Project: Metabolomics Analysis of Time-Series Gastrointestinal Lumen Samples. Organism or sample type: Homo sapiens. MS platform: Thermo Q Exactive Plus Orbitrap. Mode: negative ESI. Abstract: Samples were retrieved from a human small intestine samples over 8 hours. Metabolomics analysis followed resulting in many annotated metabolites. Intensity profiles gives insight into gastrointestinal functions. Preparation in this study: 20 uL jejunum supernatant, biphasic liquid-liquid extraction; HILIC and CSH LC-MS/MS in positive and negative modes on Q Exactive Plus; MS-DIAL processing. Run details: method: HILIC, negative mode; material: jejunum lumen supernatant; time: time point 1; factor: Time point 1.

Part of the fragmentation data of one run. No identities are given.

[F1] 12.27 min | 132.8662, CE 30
mass/charge:
71.0120, 76.0512, 93.9654, 115.0017, 132.8662
Height:
1, 1, 1, 3, 100

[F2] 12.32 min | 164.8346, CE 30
mass/charge:
136.7685, 136.9308, 156.8315, 164.8346
Height:
1, 18, 2, 100

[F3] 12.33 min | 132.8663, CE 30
mass/charge:
52.1782, 58.3611, 71.5321, 100.0619, 104.5885, 109.5082, 115.0017, 132.8662
Height:
1, 1, 1, 1, 1, 1, 2, 100

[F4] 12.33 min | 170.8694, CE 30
mass/charge:
126.8794
Height:
100

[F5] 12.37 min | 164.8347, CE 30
mass/charge:
136.9306, 164.8346
Height:
17, 100

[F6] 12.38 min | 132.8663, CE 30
mass/charge:
62.4134, 72.7594, 78.8946, 115.0020, 132.8663
Height:
1, 1, 1, 2, 100

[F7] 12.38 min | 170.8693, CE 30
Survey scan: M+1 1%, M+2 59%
mass/charge:
126.8794
Height:
100

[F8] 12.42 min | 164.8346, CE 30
mass/charge:
136.9308, 152.0912, 160.1719, 164.8346
Height:
18, 1, 2, 100

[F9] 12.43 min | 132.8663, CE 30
mass/charge:
57.6677, 59.0664, 76.5491, 76.9794, 132.8662
Height:
1, 1, 1, 1, 100

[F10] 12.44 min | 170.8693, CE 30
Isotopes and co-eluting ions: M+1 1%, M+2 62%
mass/charge:
126.8794
Height:
100

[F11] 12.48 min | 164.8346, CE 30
mass/charge:
125.9329, 136.9305, 164.8346
Height:
1, 21, 100

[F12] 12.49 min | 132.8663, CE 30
mass/charge:
56.5964, 57.3093, 73.3121, 88.6741, 90.3275, 115.0025, 132.8662
Height:
1, 1, 2, 1, 1, 2, 100

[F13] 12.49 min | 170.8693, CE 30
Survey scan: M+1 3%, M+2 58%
mass/charge:
126.8794
Height:
100

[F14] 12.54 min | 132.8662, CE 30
mass/charge:
60.4675, 80.4821, 132.8661
Height:
1, 1, 100

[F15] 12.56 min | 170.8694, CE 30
mass/charge:
126.8794
Height:
100

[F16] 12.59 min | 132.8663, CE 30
mass/charge:
57.3127, 62.8371, 132.8662
Height:
2, 1, 100

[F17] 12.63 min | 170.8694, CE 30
mass/charge:
126.8795
Height:
100

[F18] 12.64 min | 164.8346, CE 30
mass/charge:
129.6375, 136.9304, 164.8346
Height:
1, 18, 100

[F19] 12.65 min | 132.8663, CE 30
mass/charge:
113.9905, 122.8146, 132.8662
Height:
2, 2, 100

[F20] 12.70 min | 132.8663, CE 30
mass/charge:
52.0655, 71.0121, 108.1128, 129.1733, 132.8663
Height:
1, 1, 1, 2, 100

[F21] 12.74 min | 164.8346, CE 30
mass/charge:
136.9308, 143.4648, 164.8346
Height:
14, 1, 100

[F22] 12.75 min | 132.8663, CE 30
mass/charge:
76.6857, 78.7687, 83.1482, 132.8662
Height:
2, 1, 2, 100

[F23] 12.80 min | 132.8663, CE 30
mass/charge:
65.2780, 83.7368, 94.8222, 115.0021, 132.8662
Height:
2, 1, 1, 2, 100

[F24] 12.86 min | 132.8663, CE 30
mass/charge:
76.9475, 86.6492, 99.5369, 123.3923, 132.8662
Height:
1, 1, 2, 1, 100

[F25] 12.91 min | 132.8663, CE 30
mass/charge:
62.2644, 62.9172, 69.7682, 71.8055, 86.7661, 99.4726, 125.0693, 132.8662
Height:
1, 2, 1, 2, 1, 2, 2, 100

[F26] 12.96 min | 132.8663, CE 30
mass/charge:
70.0594, 75.7546, 127.7884, 132.8663
Height:
2, 2, 2, 100

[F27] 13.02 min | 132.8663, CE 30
mass/charge:
50.1209, 50.7104, 71.0513, 88.1625, 92.6176, 98.5074, 115.0018, 117.3313, 132.8661
Height:
1, 1, 1, 2, 1, 2, 2, 2, 100

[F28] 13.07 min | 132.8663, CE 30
mass/charge:
57.1296, 63.2975, 88.4774, 90.5075, 132.8662
Height:
2, 2, 2, 2, 100

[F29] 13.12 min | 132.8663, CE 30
mass/charge:
53.1961, 62.7002, 69.5533, 116.5664, 132.8662
Height:
2, 2, 1, 2, 100

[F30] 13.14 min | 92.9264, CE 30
mass/charge:
62.2956, 87.1139, 92.9264
Height:
18, 20, 100

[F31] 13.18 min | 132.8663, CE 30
mass/charge:
69.8151, 92.0375, 132.8663
Height:
2, 2, 100

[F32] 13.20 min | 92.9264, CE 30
mass/charge:
72.1219, 92.9265
Height:
16, 100

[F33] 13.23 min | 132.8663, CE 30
mass/charge:
50.1948, 59.7905, 60.4457, 89.2572, 132.8661
Height:
2, 2, 2, 2, 100

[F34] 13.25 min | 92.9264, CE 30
mass/charge:
57.9237, 58.0672, 61.9779, 92.9267
Height:
14, 16, 14, 100

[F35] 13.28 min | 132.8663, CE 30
mass/charge:
55.5608, 68.9412, 77.3127, 104.6267, 126.2963, 132.8662
Height:
2, 2, 2, 2, 2, 100

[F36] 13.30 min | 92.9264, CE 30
mass/charge:
75.7915, 92.9267
Height:
14, 100

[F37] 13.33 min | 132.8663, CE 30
mass/charge:
66.7890, 79.9073, 82.1348, 107.4018, 132.8662
Height:
2, 2, 2, 2, 100

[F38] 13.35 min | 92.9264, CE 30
mass/charge:
83.4125, 92.9265
Height:
13, 100

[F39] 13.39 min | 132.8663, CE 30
mass/charge:
66.2121, 132.8662
Height:
2, 100

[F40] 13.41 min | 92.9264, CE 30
mass/charge:
65.2588, 65.6036, 88.5447, 92.9264
Height:
11, 10, 13, 100

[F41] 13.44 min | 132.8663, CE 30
mass/charge:
59.8877, 99.0246, 132.8662
Height:
2, 2, 100

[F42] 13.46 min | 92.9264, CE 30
mass/charge:
52.7486, 53.1259, 54.3591, 55.0987, 72.3998, 82.4097, 92.9264
Height:
13, 13, 13, 12, 15, 14, 100

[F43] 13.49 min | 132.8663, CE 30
mass/charge:
84.8980, 102.8699, 115.0026, 118.0836, 132.8662
Height:
2, 2, 2, 2, 100

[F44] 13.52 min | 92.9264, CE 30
mass/charge:
75.9330, 91.2049, 92.9262
Height:
10, 10, 100

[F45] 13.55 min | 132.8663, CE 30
mass/charge:
71.4047, 77.8961, 78.8974, 81.2179, 82.7590, 88.6157, 98.2360, 104.3675, 132.8662
Height:
2, 1, 2, 2, 2, 2, 2, 2, 100

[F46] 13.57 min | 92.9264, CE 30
mass/charge:
51.1785, 52.3021, 52.5951, 54.2722, 59.7577, 59.7612, 92.9265
Height:
15, 16, 17, 15, 15, 13, 100

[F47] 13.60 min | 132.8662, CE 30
mass/charge:
55.5412, 67.3766, 107.0448, 109.6956, 120.4134, 132.8662
Height:
2, 2, 2, 2, 2, 100

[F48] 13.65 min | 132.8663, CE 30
mass/charge:
59.5156, 111.6350, 132.8663
Height:
2, 2, 100

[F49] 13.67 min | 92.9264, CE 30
mass/charge:
54.3564, 60.8147, 68.3964, 83.6433, 92.9263
Height:
14, 13, 13, 12, 100

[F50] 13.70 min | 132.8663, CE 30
mass/charge:
112.0201, 115.0023, 132.8662
Height:
2, 2, 100

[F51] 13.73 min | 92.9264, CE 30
mass/charge:
54.5365, 73.8109, 90.1193, 92.9266
Height:
10, 12, 11, 100

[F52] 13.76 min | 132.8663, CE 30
mass/charge:
56.1520, 59.7767, 67.5218, 68.4268, 132.8662
Height:
2, 2, 2, 2, 100

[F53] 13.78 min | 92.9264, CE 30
mass/charge:
50.3262, 81.2592, 92.9264
Height:
15, 15, 100

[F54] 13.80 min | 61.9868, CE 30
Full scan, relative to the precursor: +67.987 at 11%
mass/charge:
56.9390, 61.9868
Height:
1, 100

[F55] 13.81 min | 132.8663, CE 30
mass/charge:
52.2421, 59.6952, 62.6807, 88.6078, 90.2396, 111.1088, 132.8661
Height:
2, 2, 2, 2, 2, 2, 100

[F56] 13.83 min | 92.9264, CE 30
mass/charge:
53.2957, 66.3703, 66.4079, 72.9014, 72.9711, 92.9265
Height:
10, 10, 10, 11, 10, 100

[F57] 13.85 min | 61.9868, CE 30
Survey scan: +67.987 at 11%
mass/charge:
61.9868
Height:
100

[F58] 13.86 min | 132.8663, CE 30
mass/charge:
63.3814, 124.3813, 132.8662
Height:
2, 2, 100

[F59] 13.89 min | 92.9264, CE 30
mass/charge:
59.2369, 60.9663, 63.3282, 70.0302, 92.9262
Height:
12, 11, 10, 11, 100

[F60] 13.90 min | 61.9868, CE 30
mass/charge:
61.9868
Height:
100

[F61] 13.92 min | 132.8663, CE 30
mass/charge:
132.8662
Height:
100

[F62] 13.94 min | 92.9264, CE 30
mass/charge:
56.2823, 72.7922, 92.9262
Height:
9, 11, 100

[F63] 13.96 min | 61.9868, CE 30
mass/charge:
61.9868
Height:
100

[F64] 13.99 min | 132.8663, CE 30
mass/charge:
82.9805, 111.0796, 118.9022, 119.0868, 128.0361, 132.8662
Height:
3, 2, 3, 3, 3, 100

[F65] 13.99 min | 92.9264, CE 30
mass/charge:
52.2280, 71.9388, 92.9266
Height:
12, 11, 100

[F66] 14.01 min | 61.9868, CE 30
mass/charge:
61.9868
Height:
100

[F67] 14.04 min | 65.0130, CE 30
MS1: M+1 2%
mass/charge:
54.5796, 65.0129
Height:
1, 100

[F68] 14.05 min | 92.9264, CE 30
mass/charge:
54.8292, 55.3070, 56.6066, 61.7053, 69.7106, 92.9265
Height:
13, 14, 11, 11, 11, 100

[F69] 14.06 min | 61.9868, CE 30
mass/charge:
60.9421, 61.9868
Height:
1, 100

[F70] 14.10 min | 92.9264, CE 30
mass/charge:
92.9264
Height:
100

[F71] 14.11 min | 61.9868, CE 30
mass/charge:
61.9868
Height:
100

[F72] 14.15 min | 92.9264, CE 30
mass/charge:
58.0621, 64.6478, 76.0928, 92.9264
Height:
11, 12, 14, 100

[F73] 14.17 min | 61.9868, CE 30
mass/charge:
61.9868
Height:
100

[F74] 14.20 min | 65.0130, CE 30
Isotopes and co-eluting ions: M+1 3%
mass/charge:
64.0052, 65.0129
Height:
2, 100

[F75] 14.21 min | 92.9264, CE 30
mass/charge:
79.8909, 88.9601, 92.9267
Height:
10, 10, 100

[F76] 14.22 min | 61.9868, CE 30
mass/charge:
61.9868
Height:
100

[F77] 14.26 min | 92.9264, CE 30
mass/charge:
67.9279, 81.9230, 90.0496, 92.9264
Height:
11, 9, 10, 100

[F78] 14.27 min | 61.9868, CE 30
mass/charge:
61.9868
Height:
100

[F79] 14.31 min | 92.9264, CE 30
mass/charge:
70.6390, 92.9266
Height:
10, 100

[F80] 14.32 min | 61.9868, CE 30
mass/charge:
61.9868
Height:
100

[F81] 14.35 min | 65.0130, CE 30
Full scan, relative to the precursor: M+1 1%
mass/charge:
53.0128, 54.1291, 65.0129
Height:
1, 1, 100

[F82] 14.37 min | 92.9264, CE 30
mass/charge:
73.7906, 92.9264
Height:
11, 100

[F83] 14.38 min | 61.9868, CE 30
mass/charge:
61.9868
Height:
100

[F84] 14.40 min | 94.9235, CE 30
mass/charge:
76.9683, 94.9232
Height:
26, 100

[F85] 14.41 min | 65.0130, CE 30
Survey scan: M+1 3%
mass/charge:
64.0051, 65.0129
Height:
2, 100

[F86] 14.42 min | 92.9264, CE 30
mass/charge:
57.1149, 78.7222, 85.0975, 92.9264
Height:
9, 9, 9, 100

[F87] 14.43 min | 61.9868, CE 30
mass/charge:
61.9868
Height:
100

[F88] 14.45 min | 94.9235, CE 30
mass/charge:
76.9684, 94.9236
Height:
23, 100

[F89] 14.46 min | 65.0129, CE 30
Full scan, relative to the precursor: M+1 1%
mass/charge:
64.0050, 65.0129
Height:
1, 100

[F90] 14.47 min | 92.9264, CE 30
mass/charge:
67.0514, 92.9263
Height:
9, 100

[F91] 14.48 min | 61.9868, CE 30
mass/charge:
61.9868
Height:
100

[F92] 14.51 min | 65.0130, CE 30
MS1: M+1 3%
mass/charge:
56.3146, 65.0129
Height:
1, 100

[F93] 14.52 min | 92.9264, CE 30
mass/charge:
64.6678, 75.9982, 92.9265
Height:
9, 9, 100

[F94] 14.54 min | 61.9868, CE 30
mass/charge:
61.9868
Height:
100

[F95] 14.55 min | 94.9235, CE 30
mass/charge:
76.9686, 94.9236
Height:
28, 100

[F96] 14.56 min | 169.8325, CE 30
mass/charge:
132.8663, 134.8638, 169.8324
Height:
28, 100, 32

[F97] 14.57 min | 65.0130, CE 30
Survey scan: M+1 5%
mass/charge:
51.2396, 65.0129
Height:
1, 100

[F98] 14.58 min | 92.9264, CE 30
mass/charge:
79.6645, 92.9263
Height:
12, 100

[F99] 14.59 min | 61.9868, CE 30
mass/charge:
61.9868
Height:
100

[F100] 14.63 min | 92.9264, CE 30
mass/charge:
52.7510, 84.9727, 92.9264
Height:
12, 11, 100

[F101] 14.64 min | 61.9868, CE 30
mass/charge:
61.9868
Height:
100

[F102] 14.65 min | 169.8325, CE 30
mass/charge:
132.8662, 134.8637, 169.8329
Height:
33, 100, 25

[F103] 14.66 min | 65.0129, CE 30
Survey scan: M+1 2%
mass/charge:
64.0052, 65.0129
Height:
2, 100

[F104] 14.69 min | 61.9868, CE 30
mass/charge:
61.9597, 61.9868
Height:
1, 100

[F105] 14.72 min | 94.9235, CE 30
mass/charge:
76.9688, 94.9237
Height:
29, 100

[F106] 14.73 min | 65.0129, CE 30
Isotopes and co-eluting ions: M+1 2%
mass/charge:
52.6622, 65.0129
Height:
1, 100

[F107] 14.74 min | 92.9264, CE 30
mass/charge:
53.0994, 83.6437, 90.3984, 92.9264
Height:
10, 11, 10, 100

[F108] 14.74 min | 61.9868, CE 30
mass/charge:
61.9868
Height:
100

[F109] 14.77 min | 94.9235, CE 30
mass/charge:
66.9071, 76.9683, 94.9234
Height:
19, 95, 100

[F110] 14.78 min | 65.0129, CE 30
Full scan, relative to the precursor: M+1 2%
mass/charge:
64.0051, 65.0129
Height:
2, 100

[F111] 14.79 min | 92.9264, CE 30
mass/charge:
59.5875, 73.1984, 87.6140, 92.9264
Height:
11, 13, 13, 100

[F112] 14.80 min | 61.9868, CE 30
mass/charge:
61.9868
Height:
100

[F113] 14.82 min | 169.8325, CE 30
mass/charge:
132.8664, 134.8638, 169.8328
Height:
34, 100, 29

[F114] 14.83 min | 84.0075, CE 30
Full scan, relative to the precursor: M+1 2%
mass/charge:
65.3974, 70.1969
Height:
100, 96

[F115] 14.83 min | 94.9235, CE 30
mass/charge:
68.9057, 76.9684, 82.9938, 94.9231
Height:
22, 100, 27, 100

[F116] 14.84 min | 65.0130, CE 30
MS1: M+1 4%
mass/charge:
64.0051, 65.0129
Height:
5, 100

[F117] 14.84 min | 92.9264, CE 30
mass/charge:
68.7335, 92.9263
Height:
15, 100

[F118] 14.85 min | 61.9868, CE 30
mass/charge:
61.9868
Height:
100
